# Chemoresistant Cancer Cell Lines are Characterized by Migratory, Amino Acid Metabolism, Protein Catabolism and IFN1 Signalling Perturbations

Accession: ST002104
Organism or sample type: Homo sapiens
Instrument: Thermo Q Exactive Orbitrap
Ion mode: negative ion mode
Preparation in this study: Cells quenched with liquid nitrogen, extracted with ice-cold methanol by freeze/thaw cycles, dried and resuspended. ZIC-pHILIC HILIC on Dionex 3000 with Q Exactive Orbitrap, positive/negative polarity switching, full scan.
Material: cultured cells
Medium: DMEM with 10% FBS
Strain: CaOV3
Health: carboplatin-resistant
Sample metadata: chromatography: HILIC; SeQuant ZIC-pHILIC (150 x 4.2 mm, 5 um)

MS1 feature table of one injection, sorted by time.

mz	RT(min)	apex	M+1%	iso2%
161.976	15.76	7.6e5	-	-
206.939	15.76	7.6e5	-	-
171.038	15.76	7.1e5	-	-
1120.629	15.76	6.7e5	-	-
343.411	15.76	6.6e5	-	-
456.893	15.76	6.1e5	-	-
290.932	15.76	5.9e5	-	-
1098.652	15.78	2.5e6	-	-
663.805	15.78	2.3e6	-	-
601.804	15.78	2.3e6	-	-
178.815	15.78	1.7e6	-	-
176.817	15.78	1.2e6	-	-
811.760	15.78	1.2e6	-	-
396.392	15.78	1.2e6	-	-
769.769	15.78	1.1e6	-	-
399.945	15.78	9.1e5	-	-
416.389	15.78	8.8e5	-	-
484.389	15.78	8.3e5	-	-
362.891	15.78	7.7e5	-	-
148.983	15.78	7.7e5	-	-
283.264	15.78	7.7e5	-	-
802.741	15.79	4.0e6	-	-
271.974	15.79	3.0e6	-	-
377.938	15.79	1.8e6	-	-
145.978	15.79	1.6e6	-	-
313.917	15.79	1.6e6	-	-
789.402	15.79	1.2e6	-	-
294.937	15.79	8.0e5	-	-
295.906	15.81	5.0e6	-	-
231.981	15.81	4.1e6	-	-
694.805	15.81	2.7e6	-	-
495.841	15.81	2.7e6	-	-
674.795	15.81	2.3e6	-	-
165.973	15.81	2.3e6	-	-
630.832	15.81	2.1e6	-	-
100.001	15.81	2.1e6	-	-
422.388	15.81	1.8e6	-	-
190.955	15.81	1.7e6	-	-
315.963	15.81	1.5e6	-	-
126.017	15.81	1.4e6	-	-
760.751	15.81	1.4e6	-	-
931.691	15.81	1.3e6	-	-
91.639	15.81	1.3e6	-	-
778.788	15.81	1.1e6	-	-
1116.636	15.81	1.1e6	-	-
809.786	15.81	9.2e5	-	-
483.930	15.81	9.1e5	-	-
687.298	15.81	9.0e5	-	-
580.815	15.81	8.4e5	-	-
633.855	15.81	8.2e5	-	-
188.017	15.82	4.4e6	-	-
515.850	15.82	4.3e6	-	-
368.383	15.82	4.1e6	-	-
144.028	15.82	3.9e6	-	-
443.910	15.82	3.4e6	-	-
166.009	15.82	3.3e6	-	-
183.984	15.82	3.1e6	-	-
614.800	15.82	1.8e6	-	-
124.002	15.82	1.7e6	-	-
451.877	15.82	1.6e6	-	-
549.873	15.82	1.6e6	-	-
505.909	15.82	1.5e6	-	-
864.721	15.82	1.5e6	-	-
672.824	15.82	1.4e6	-	-
256.927	15.82	1.3e6	-	-
588.841	15.82	1.3e6	-	-
537.371	15.82	1.1e6	102	-
173.006	15.82	9.4e5	-	-
882.777	15.82	9.2e5	-	-
579.362	15.82	8.6e5	-	-
526.380	15.82	8.5e5	-	-
634.316	15.82	7.3e5	-	-
442.890	15.82	6.8e5	-	-
337.946	15.84	3.7e6	-	-
369.406	15.84	3.2e6	-	-
421.928	15.84	2.4e6	-	-
527.892	15.84	1.8e6	-	-
209.999	15.84	1.5e6	-	-
411.397	15.84	1.4e6	-	-
508.836	15.84	1.4e6	-	-
950.687	15.84	1.2e6	-	-
453.388	15.84	1.1e6	-	-
719.262	15.84	9.4e5	-	-
442.398	15.84	9.1e5	-	-
633.298	15.84	9.0e5	-	-
102.990	15.84	8.8e5	-	-
732.092	15.84	7.1e5	-	-
163.994	15.84	6.5e5	-	-
632.795	15.85	4.2e6	-	-
1036.652	15.85	3.2e6	-	-
696.777	15.85	2.8e6	-	-
507.834	15.85	2.4e6	-	-
485.853	15.85	1.8e6	-	-
780.759	15.85	1.8e6	-	-
202.952	15.85	1.3e6	-	-
400.406	15.85	1.1e6	-	-
483.900	15.85	6.9e5	-	-
654.787	15.87	4.0e6	-	-
897.705	15.87	1.8e6	-	-
212.000	15.87	1.4e6	-	-
